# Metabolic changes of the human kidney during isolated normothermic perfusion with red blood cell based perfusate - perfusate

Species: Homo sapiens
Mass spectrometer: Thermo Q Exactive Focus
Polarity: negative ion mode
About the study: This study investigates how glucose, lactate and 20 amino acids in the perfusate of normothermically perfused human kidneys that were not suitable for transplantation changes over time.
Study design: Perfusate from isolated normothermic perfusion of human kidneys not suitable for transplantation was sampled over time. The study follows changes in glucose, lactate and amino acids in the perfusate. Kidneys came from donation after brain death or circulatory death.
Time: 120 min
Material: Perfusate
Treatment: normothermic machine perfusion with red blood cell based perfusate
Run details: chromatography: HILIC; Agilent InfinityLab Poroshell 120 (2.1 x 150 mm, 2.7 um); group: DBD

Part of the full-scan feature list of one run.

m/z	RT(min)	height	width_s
207.029	3.33	1.5e5	23
291.209	3.33	5.1e4	38
407.988	3.33	4.5e4	24
358.979	3.33	3.5e4	20
332.478	3.33	3.0e4	30
199.970	3.34	1.9e5	32
332.915	3.34	1.6e5	45
312.908	3.34	1.3e5	42
329.482	3.34	1.3e5	27
328.484	3.34	1.1e5	25
354.985	3.34	7.4e4	22
355.983	3.34	6.7e4	17
281.008	3.34	5.6e4	22
324.944	3.34	4.3e4	42
461.990	3.34	3.7e4	12
490.489	3.34	3.6e4	23
252.973	3.34	3.5e4	25
275.935	3.34	3.1e4	32
118.001	3.34	1.3e5	108
330.481	3.34	1.1e5	26
246.982	3.34	9.7e4	26
283.051	3.34	7.6e4	25
327.485	3.34	6.7e4	18
259.936	3.34	5.2e4	102
383.483	3.34	3.4e4	19
458.994	3.34	3.4e4	28
143.970	3.34	3.2e4	34
236.096	3.34	3.1e4	10
491.487	3.34	3.0e4	5
836.669	3.35	4.0e4	3
224.007	3.35	8.0e4	54
305.976	3.36	4.4e4	26
199.954	3.37	4.9e4	41
200.951	3.37	3.6e4	38
281.054	3.37	2.1e5	30
695.330	3.37	4.0e4	4
94.990	3.38	1.4e5	37
74.940	3.38	2.8e5	47
127.943	3.38	1.8e5	38
944.003	3.38	3.6e4	9
96.922	3.39	1.6e5	113
91.967	3.39	1.5e5	36
382.484	3.39	3.8e4	17
180.946	3.39	3.4e4	32
254.938	3.40	1.7e5	47
185.022	3.40	1.6e5	50
248.979	3.40	1.6e5	28
462.989	3.40	1.4e5	33
301.982	3.40	1.3e5	28
250.976	3.40	1.0e5	28
464.986	3.40	1.0e5	30
276.931	3.40	9.7e4	35
253.019	3.40	6.7e4	26
222.010	3.40	6.2e4	61
222.080	3.40	6.0e4	64
357.981	3.40	4.9e4	14
319.240	3.40	4.1e4	25
333.915	3.40	3.4e4	30
314.905	3.40	6.4e4	36
134.990	3.40	4.6e4	3
174.002	3.40	3.0e4	25
981.331	3.40	3.0e4	4
838.001	3.41	8.2e4	13
515.992	3.41	4.1e4	9
694.663	3.41	3.7e4	18
411.982	3.41	3.3e4	27
695.994	3.41	3.1e4	14
980.000	3.41	3.0e4	3
187.019	3.42	7.0e4	33
234.931	3.42	5.6e4	40
278.937	3.42	5.0e4	38
498.324	3.42	4.2e4	26
838.665	3.42	3.8e4	24
500.321	3.42	3.3e4	10
178.949	3.43	6.3e4	35
434.892	3.43	3.7e4	28
210.931	3.43	2.0e5	60
303.979	3.43	1.1e5	21
110.917	3.43	1.0e5	42
169.007	3.43	7.8e4	64
299.985	3.43	7.2e4	21
331.479	3.43	6.7e4	25
409.985	3.43	5.5e4	22
466.983	3.43	5.0e4	24
176.952	3.43	5.0e4	28
499.656	3.43	3.9e4	17
517.989	3.43	3.8e4	21
329.922	3.44	1.1e5	44
356.982	3.44	1.0e5	21
253.941	3.44	8.9e4	45
311.911	3.44	4.0e4	36
838.997	3.44	3.8e4	16
489.490	3.44	3.1e4	25
513.994	3.44	3.1e4	10
497.658	3.44	3.3e4	5
356.914	3.47	4.3e4	35
251.945	3.50	1.3e5	47
282.934	3.50	3.6e4	18
202.928	3.52	5.3e4	95
156.944	3.55	4.9e4	56
163.840	3.56	2.9e5	101
303.050	3.56	6.5e4	18
202.960	3.57	4.1e4	46
221.970	3.57	5.7e4	60
272.079	3.60	6.9e4	20
168.832	3.62	1.2e5	98
167.834	3.62	8.2e4	68
217.029	3.62	4.2e4	60
222.968	3.62	2.3e5	73
277.059	3.62	1.5e5	58
179.860	3.62	8.1e4	98
123.022	3.62	4.5e4	26
259.022	3.62	3.3e4	17
239.005	3.63	8.6e4	13
215.032	3.64	1.2e5	64
239.912	3.64	7.2e4	30
279.056	3.64	5.0e4	27
307.051	3.64	4.3e4	12
237.008	3.65	8.1e4	13
215.041	3.65	4.2e4	17
119.985	3.66	3.3e4	53
305.054	3.66	1.1e5	26
186.002	3.66	1.0e5	17
385.150	3.66	9.5e4	27
407.128	3.66	6.5e4	30
204.942	3.66	4.5e4	19
184.005	3.67	1.5e5	20
149.025	3.67	5.7e4	26
183.934	3.67	3.5e4	18
250.948	3.68	3.0e4	40
173.968	3.69	1.7e5	21
286.925	3.69	1.5e5	27
288.922	3.69	1.4e5	27
142.925	3.69	5.5e4	31
290.919	3.70	4.6e4	24
247.990	3.70	3.1e4	27
237.916	3.70	1.1e5	31
267.036	3.70	3.8e4	21
115.921	3.70	3.3e4	23
201.983	3.71	6.8e4	21
162.934	3.71	5.4e4	25
406.135	3.71	5.0e4	27
134.936	3.71	3.6e4	7
87.045	3.73	2.5e5	48
161.935	3.73	2.2e5	28
299.060	3.73	3.5e4	21
160.043	3.73	1.1e5	21
226.996	3.73	7.2e4	49
202.108	3.73	3.8e4	19
158.082	3.73	3.1e4	69
134.852	3.74	3.8e4	20
152.883	3.75	1.7e5	44
234.797	3.76	4.1e4	5
382.010	3.76	1.1e5	46
229.119	3.76	7.9e4	38
337.034	3.76	6.2e4	20
231.802	3.76	6.1e4	22
265.039	3.76	4.3e4	18
132.038	3.76	4.0e4	13
342.025	3.76	3.1e4	20
208.845	3.78	4.8e4	40
235.800	3.78	3.4e4	16
150.886	3.78	1.7e5	43
131.071	3.79	2.8e5	28
263.084	3.79	8.2e4	24
234.802	3.79	7.2e4	22
232.801	3.79	6.8e4	8
228.803	3.80	5.8e4	21
333.040	3.81	1.8e5	22
405.132	3.81	2.0e5	32
261.087	3.82	2.3e5	24
266.803	3.82	4.1e4	26
212.839	3.82	3.7e4	29
117.056	3.83	2.2e5	53
230.801	3.83	8.5e4	22
297.063	3.83	5.2e4	22
293.175	3.83	4.1e4	54
384.007	3.83	3.1e4	34
236.799	3.83	8.1e4	22
238.801	3.83	3.7e4	20
233.799	3.84	5.7e4	16
437.972	3.84	5.6e4	32
236.804	3.84	3.2e4	17
210.842	3.84	7.1e4	36
154.881	3.84	6.0e4	40
380.013	3.86	1.4e5	45
232.801	3.86	5.5e4	4
157.976	3.86	5.3e4	51
268.801	3.87	6.5e4	30
270.798	3.87	4.7e4	29
439.969	3.88	5.9e4	32
335.037	3.89	1.8e5	21
208.061	3.89	5.6e4	22
174.023	3.89	5.5e4	30
193.013	3.89	3.7e4	22
157.036	3.90	1.4e5	25
232.801	3.91	5.1e4	9
260.819	3.91	4.1e4	17
199.038	3.91	1.4e5	59
124.984	3.92	4.4e4	36
